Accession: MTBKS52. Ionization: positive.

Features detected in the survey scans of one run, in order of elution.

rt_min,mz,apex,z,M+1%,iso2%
16.81,146.986,3.5e1,-,-,-
16.81,380.344,2.9e1,-,-,-
16.81,542.561,2.6e1,-,-,-
16.81,507.466,2.6e1,-,-,-
16.81,541.554,2.3e1,-,-,-
16.81,501.401,1.6e1,-,-,-
16.82,634.619,7.6e1,-,-,-
16.82,406.329,5.3e1,-,-,-
16.82,401.291,3.8e1,-,-,-
16.82,677.675,3.4e1,-,-,-
16.82,671.621,3.4e1,-,-,-
16.82,750.686,2.0e1,-,-,-
16.82,707.495,1.9e1,-,-,-
16.82,407.340,1.8e1,-,-,-
16.82,516.457,1.6e1,-,-,-
16.83,646.627,7.4e1,-,-,-
16.83,678.689,4.8e1,-,-,-
16.83,714.663,4.7e1,-,-,-
16.83,649.647,4.5e1,-,-,-
16.83,763.542,1.8e1,-,-,-
16.84,496.487,2.9e1,-,-,-
16.84,136.022,2.0e1,-,-,-
16.84,273.172,1.9e1,-,-,-
16.84,250.184,1.7e1,-,-,-
16.84,635.624,5.9e1,-,-,-
16.84,568.586,5.6e1,-,-,-
16.84,718.705,4.1e1,-,-,-
16.84,543.459,2.2e1,-,-,-
16.84,396.336,2.1e1,-,-,-
16.84,261.136,1.9e1,-,-,-
16.84,541.122,1.9e1,-,-,-
16.84,129.991,1.8e1,-,-,-
16.85,393.303,6.0e1,-,-,-
16.85,614.562,5.4e1,-,-,-
16.85,673.632,4.1e1,-,-,-
16.85,573.508,3.8e1,-,-,-
16.85,710.650,3.7e1,-,-,-
16.85,569.573,3.1e1,-,-,-
16.85,313.238,2.9e1,-,-,-
16.85,691.511,2.4e1,-,-,-
16.85,355.281,1.9e1,-,-,-
16.85,711.641,1.7e1,-,-,-
16.86,674.657,6.6e1,-,-,-
16.86,605.573,6.0e1,-,-,-
16.86,537.167,4.4e1,-,-,-
16.86,716.696,4.2e1,-,-,-
16.86,521.483,3.6e1,-,-,-
16.86,523.487,3.3e1,-,-,-
16.87,602.561,5.9e1,-,-,-
16.87,536.519,5.6e1,-,-,-
16.87,702.666,5.0e1,-,-,-
16.87,693.658,3.4e1,-,-,-
16.87,102.130,3.2e1,-,-,-
16.87,697.656,2.5e1,-,-,-
16.87,708.508,2.3e1,-,-,-
16.87,485.395,2.2e1,-,-,-
16.88,672.623,6.0e1,-,-,-
16.88,595.597,5.5e1,-,-,-
16.88,661.635,5.5e1,-,-,-
16.88,659.624,4.4e1,-,-,-
16.88,708.706,3.8e1,-,-,-
16.89,664.659,7.4e1,-,-,-
16.89,522.502,4.9e1,-,-,-
16.89,559.501,2.9e1,-,-,-
16.89,508.493,2.8e1,-,-,-
16.90,646.621,7.2e1,-,-,-
16.90,619.602,6.0e1,-,-,-
16.90,563.536,5.4e1,-,-,-
16.90,540.556,5.1e1,-,-,-
16.90,668.639,4.6e1,-,-,-
16.90,690.678,4.6e1,-,-,-
16.90,523.500,4.2e1,-,-,-
16.90,657.603,4.0e1,-,-,-
16.90,706.709,3.8e1,-,-,-
16.90,670.630,3.6e1,-,-,-
16.90,611.632,3.5e1,-,-,-
16.90,698.676,3.1e1,-,-,-
16.90,341.265,1.7e1,-,-,-
16.90,633.605,5.3e1,-,-,-
16.90,561.516,4.9e1,-,-,-
16.90,535.500,3.1e1,-,-,-
16.90,480.449,2.3e1,-,-,-
16.90,756.730,2.3e1,-,-,-
16.91,596.605,6.7e1,-,-,-
16.91,674.647,5.9e1,-,-,-
16.91,600.546,4.2e1,-,-,-
16.91,546.496,3.8e1,-,-,-
16.91,549.519,3.4e1,-,-,-
16.91,762.733,3.0e1,1,51,-
16.91,663.462,2.5e1,-,-,-
16.91,764.531,2.5e1,-,-,-
16.92,650.653,7.6e1,-,-,-
16.92,629.571,4.1e1,-,-,-
16.92,487.379,3.0e1,-,-,-
16.92,556.584,2.6e1,-,-,-
16.92,495.459,2.1e1,-,-,-
16.92,493.451,2.0e1,-,-,-
16.92,408.369,1.8e1,-,-,-
16.93,610.622,7.2e1,-,-,-
16.93,582.595,7.2e1,-,-,-
16.93,391.295,6.6e1,-,-,-
16.93,595.587,6.3e1,-,-,-
16.93,663.650,5.1e1,-,-,-
16.93,565.547,4.9e1,-,-,-
16.93,687.650,3.9e1,-,-,-
16.93,734.744,2.5e1,-,-,-
16.93,575.414,1.8e1,-,-,-
16.94,564.547,7.7e1,-,-,-
16.94,590.557,6.6e1,-,-,-
16.94,591.558,5.7e1,-,-,-
16.94,563.526,5.3e1,-,-,-
16.94,612.557,3.7e1,-,-,-
16.94,558.488,3.1e1,-,-,-
16.94,385.294,2.9e1,-,-,-
16.94,738.711,2.5e1,-,-,-
16.94,542.574,2.1e1,-,-,-
16.95,581.579,5.8e1,-,-,-
16.95,554.563,5.5e1,-,-,-
16.95,658.613,5.1e1,-,-,-
16.95,574.522,4.4e1,-,-,-
16.95,510.497,4.2e1,-,-,-
16.95,586.530,4.1e1,-,-,-
16.95,547.493,3.9e1,-,-,-
16.95,685.631,3.5e1,-,-,-
16.95,217.108,2.8e1,-,-,-
16.95,494.464,2.7e1,-,-,-
16.95,371.292,2.3e1,-,-,-
16.95,566.570,7.5e1,-,-,-
16.95,621.610,6.4e1,-,-,-
16.95,562.536,5.9e1,-,-,-
16.95,553.543,4.3e1,-,-,-
16.95,716.690,3.5e1,1,61,-
16.95,399.311,3.0e1,-,-,-
16.95,528.446,2.5e1,-,-,-
16.96,702.681,3.8e1,-,-,-
16.96,556.458,3.4e1,-,-,-
16.96,533.479,2.8e1,-,-,-
16.96,583.602,2.4e1,-,-,-
16.96,102.088,2.0e1,-,-,-
16.97,445.319,2.5e1,-,-,-
16.97,540.432,1.8e1,-,-,-
16.99,249.171,3.3e1,-,-,-
17.00,226.228,2.5e1,-,-,-
17.00,248.167,2.0e1,-,-,-
17.00,352.326,3.2e1,-,-,-
17.01,268.266,7.9e1,-,-,-
17.01,339.651,6.2e1,-,-,-
17.01,254.251,6.2e1,-,-,-
17.01,240.234,5.9e1,-,-,-
17.01,431.331,4.2e1,-,-,-
17.01,422.303,3.4e1,-,-,-
17.01,184.168,2.6e1,-,-,-
17.02,392.313,6.1e1,-,-,-
17.02,212.199,4.6e1,-,-,-
17.02,621.625,4.5e1,-,-,-
17.02,549.516,2.8e1,-,-,-
17.02,393.315,2.7e1,-,-,-
17.02,366.335,2.3e1,-,-,-
17.02,173.138,2.3e1,-,-,-
17.02,609.503,1.9e1,-,-,-
17.02,695.590,1.7e1,-,-,-
17.03,685.437,6.2e1,-,-,-
17.03,175.148,5.5e1,-,-,-
17.03,671.617,3.8e1,-,-,-
17.03,683.623,3.4e1,-,-,-
17.04,484.379,1.9e1,-,-,-
17.05,644.612,6.6e1,-,-,-
17.05,599.525,4.3e1,-,-,-
17.05,654.620,4.3e1,-,-,-
17.05,570.487,3.4e1,-,-,-
17.05,597.500,2.7e1,-,-,-
17.05,557.472,2.5e1,-,-,-
17.05,529.441,2.3e1,-,-,-
17.05,760.764,1.8e1,-,-,-
17.06,575.524,4.4e1,-,-,-
17.06,673.633,4.3e1,-,-,-
17.06,146.982,4.1e1,-,-,-
17.06,616.578,7.2e1,-,-,-
17.06,614.563,6.5e1,-,-,-
17.06,684.626,5.0e1,-,-,-
17.06,539.537,4.2e1,-,-,-
17.06,559.502,3.7e1,-,-,-
17.06,445.317,3.3e1,-,-,-
17.06,521.486,3.0e1,-,-,-
17.06,555.576,2.7e1,-,-,-
17.06,313.241,2.5e1,-,-,-
17.06,484.491,2.4e1,-,-,-
17.06,129.992,2.4e1,-,-,-
17.07,538.536,7.1e1,-,-,-
17.07,694.672,5.3e1,-,-,-
17.07,704.700,5.3e1,-,-,-
17.07,182.193,5.1e1,-,-,-
17.07,670.620,4.9e1,-,-,-
17.07,680.694,4.8e1,-,-,-
17.07,357.268,4.7e1,-,-,-
17.07,573.516,4.0e1,-,-,-
17.07,531.454,3.6e1,-,-,-
17.07,498.505,2.4e1,-,-,-
17.07,485.380,2.0e1,-,-,-
17.08,633.601,7.7e1,-,-,-
17.08,672.647,5.7e1,-,-,-
17.08,355.284,1.9e1,-,-,-
17.09,609.613,7.6e1,-,-,-
17.09,593.582,7.2e1,-,-,-
17.09,671.634,5.1e1,-,-,-
17.09,615.559,4.7e1,-,-,-
17.09,601.539,4.6e1,-,-,-
17.09,655.583,4.3e1,-,-,-
17.09,740.712,3.2e1,-,-,-
17.09,612.634,3.2e1,-,-,-
17.09,465.412,2.0e1,-,-,-
17.10,605.579,7.8e1,-,-,-
17.10,658.628,7.5e1,-,-,-
17.10,577.558,6.0e1,-,-,-
17.10,413.279,5.7e1,-,-,-
17.10,391.291,4.7e1,-,-,-
17.10,559.491,4.4e1,-,-,-
17.10,726.671,3.7e1,-,-,-
17.10,380.343,2.9e1,-,-,-
17.10,429.304,2.8e1,-,-,-
17.10,530.468,2.6e1,-,-,-
17.10,226.956,1.5e1,-,-,-
17.11,565.552,7.6e1,-,-,-
17.11,574.529,6.5e1,-,-,-
17.11,656.616,5.2e1,-,-,-
17.11,560.512,5.1e1,-,-,-
17.11,583.606,3.9e1,-,-,-
17.11,146.982,3.7e1,-,-,-
17.11,424.378,2.4e1,-,-,-
17.11,674.657,7.6e1,-,-,-
17.11,649.629,7.5e1,-,-,-
17.11,647.623,7.0e1,-,-,-
17.11,540.548,6.1e1,-,-,-
17.11,702.680,6.1e1,-,-,-
17.11,368.400,5.7e1,-,-,-
17.11,601.548,5.0e1,-,-,-
17.11,526.539,4.9e1,-,-,-
17.11,509.481,3.4e1,-,-,-
17.11,529.429,2.2e1,-,-,-
17.12,677.673,5.3e1,-,-,-
17.12,561.511,4.8e1,-,-,-
17.12,712.673,3.9e1,-,-,-
17.12,487.378,3.9e1,-,-,-
17.12,556.576,3.6e1,-,-,-
17.13,688.669,7.1e1,-,-,-
17.13,595.598,6.9e1,-,-,-
17.13,617.580,6.7e1,-,-,-
17.13,589.550,6.4e1,-,-,-
17.13,574.541,5.7e1,-,-,-
17.13,182.189,4.7e1,-,-,-
17.13,629.581,4.6e1,-,-,-
17.13,313.242,2.9e1,-,-,-
17.14,692.679,7.6e1,-,-,-
17.14,577.547,7.0e1,-,-,-
17.14,680.677,6.2e1,-,-,-
17.14,686.662,6.0e1,-,-,-
17.14,546.503,5.0e1,-,-,-
17.14,560.521,5.0e1,-,-,-
17.14,401.287,3.8e1,-,-,-
17.14,103.959,2.6e1,-,-,-
17.14,452.405,2.4e1,-,-,-
17.15,441.301,4.9e1,-,-,-
17.15,537.514,4.7e1,-,-,-
17.15,512.517,4.5e1,-,-,-
17.15,336.315,1.9e1,-,-,-
17.16,574.535,6.6e1,-,-,-
17.16,700.659,6.1e1,-,-,-
17.16,642.597,6.0e1,-,-,-
17.16,534.502,5.4e1,-,-,-
17.16,553.551,4.8e1,-,-,-
17.16,357.262,4.2e1,-,-,-
17.16,525.514,4.1e1,-,-,-
17.16,521.477,3.8e1,-,-,-
17.16,667.596,3.2e1,-,-,-
17.16,526.432,3.2e1,-,-,-
17.16,543.443,1.9e1,-,-,-
17.17,522.501,6.2e1,-,-,-
17.17,698.655,5.1e1,-,-,-
17.17,689.668,4.6e1,-,-,-
17.17,587.524,4.4e1,-,-,-
17.17,533.485,3.9e1,-,-,-
17.17,706.515,3.5e1,-,-,-
17.17,506.467,3.4e1,-,-,-
17.17,544.480,3.0e1,-,-,-
17.17,429.324,3.0e1,-,-,-
17.17,721.517,2.9e1,-,-,-
17.17,514.536,2.3e1,-,-,-
17.17,454.433,2.1e1,-,-,-
17.17,102.094,2.0e1,-,-,-
17.17,588.549,7.1e1,-,-,-
17.17,661.647,6.2e1,-,-,-
17.17,665.659,6.2e1,-,-,-
17.17,551.524,6.0e1,-,-,-
17.17,679.669,5.5e1,-,-,-
17.17,701.413,5.0e1,-,-,-
17.17,611.620,4.8e1,-,-,-
17.17,657.603,4.7e1,-,-,-
17.17,146.982,4.3e1,-,-,-
17.17,507.476,2.8e1,-,-,-
17.17,527.450,2.7e1,-,-,-
17.17,273.173,2.6e1,-,-,-
17.18,644.609,7.5e1,-,-,-
17.18,568.580,7.4e1,-,-,-
17.18,672.640,6.9e1,-,-,-
17.18,419.318,6.4e1,-,-,-
17.18,577.539,6.4e1,-,-,-
17.18,631.587,6.1e1,-,-,-
17.18,567.565,6.0e1,-,-,-
17.18,844.651,4.6e1,1,50,-
17.18,494.466,3.0e1,-,-,-
17.18,719.719,2.9e1,-,-,-
17.18,729.708,2.8e1,-,-,-
17.18,393.305,2.6e1,-,-,-
17.18,136.023,1.8e1,-,-,-
17.19,624.640,7.9e1,-,-,-
17.19,597.593,5.1e1,-,-,-
17.19,726.681,4.1e1,-,-,-
17.19,528.419,3.1e1,-,-,-
17.19,512.414,2.1e1,-,-,-
17.20,538.528,7.8e1,-,-,-
17.20,659.613,5.7e1,-,-,-
17.20,583.596,4.9e1,-,-,-
17.20,504.463,2.1e1,-,-,-
17.21,510.495,5.6e1,1,54,-
17.21,601.535,5.3e1,-,-,-
17.21,587.534,5.2e1,-,-,-
17.21,443.339,4.6e1,-,-,-
17.21,441.307,4.5e1,-,-,-
17.21,545.483,4.0e1,-,-,-
17.21,380.336,3.3e1,-,-,-
17.21,844.636,3.2e1,-,-,-
17.21,527.537,2.8e1,-,-,-
17.21,800.705,2.4e1,-,-,-
17.21,158.966,1.9e1,-,-,-
17.22,593.571,7.6e1,-,-,-
17.22,621.611,7.6e1,-,-,-
17.22,524.516,5.8e1,-,-,-
17.22,496.480,4.7e1,-,-,-
17.22,539.540,4.6e1,-,-,-
17.22,569.574,4.3e1,-,-,-
17.22,663.651,6.5e1,-,-,-
17.22,710.691,5.3e1,-,-,-
17.22,670.621,5.3e1,-,-,-
17.22,561.521,4.8e1,-,-,-
17.22,413.275,4.6e1,-,-,-
17.22,713.665,4.0e1,-,-,-
17.22,529.440,2.9e1,-,-,-
17.22,265.967,2.8e1,-,-,-
17.22,217.107,2.4e1,-,-,-
17.22,685.198,1.9e1,-,-,-
17.23,551.534,7.0e1,-,-,-
17.23,628.575,6.6e1,-,-,-
17.23,600.539,5.8e1,-,-,-
17.23,429.316,3.3e1,-,-,-
17.23,575.408,2.4e1,-,-,-
17.23,341.270,2.1e1,-,-,-
17.24,644.602,7.6e1,-,-,-
17.24,565.541,6.7e1,-,-,-
17.24,339.346,6.3e1,-,-,-
17.24,689.660,6.1e1,-,-,-
17.24,720.703,5.7e1,-,-,-
17.24,549.508,5.6e1,-,-,-
17.24,487.371,4.8e1,-,-,-
17.24,585.506,3.6e1,-,-,-
17.24,503.431,2.3e1,-,-,-
17.25,614.549,7.1e1,-,-,-
17.25,524.522,6.1e1,-,-,-
17.25,587.520,4.9e1,-,-,-
17.25,399.313,4.8e1,-,-,-
17.25,401.295,4.5e1,-,-,-
17.25,556.580,3.6e1,-,-,-
17.25,452.405,2.8e1,-,-,-
17.25,542.576,2.6e1,-,-,-
17.26,714.650,5.5e1,-,-,-
17.26,641.584,5.4e1,-,-,-
17.26,642.589,5.2e1,-,-,-
17.26,507.463,3.5e1,-,-,-
17.26,517.439,3.3e1,-,-,-
17.26,737.736,2.1e1,-,-,-
17.26,767.726,1.7e1,-,-,-
17.27,702.666,7.5e1,-,-,-
17.27,661.637,7.0e1,-,-,-
17.27,563.525,6.0e1,-,-,-
17.27,524.506,5.6e1,-,-,-
17.27,535.496,5.6e1,-,-,-
17.27,561.510,5.0e1,-,-,-
17.27,728.700,4.7e1,-,-,-
17.27,533.486,4.1e1,-,-,-
17.27,752.733,3.7e1,-,-,-
17.27,103.958,2.8e1,-,-,-
17.28,635.632,7.1e1,-,-,-
17.28,663.646,6.6e1,-,-,-
17.28,706.715,6.3e1,-,-,-
17.28,537.518,5.0e1,-,-,-
17.28,671.626,4.9e1,-,-,-
17.28,413.283,4.0e1,-,-,-
17.28,477.426,2.0e1,-,-,-
17.28,540.552,7.4e1,-,-,-
17.28,647.616,7.0e1,-,-,-
17.28,686.645,6.8e1,-,-,-
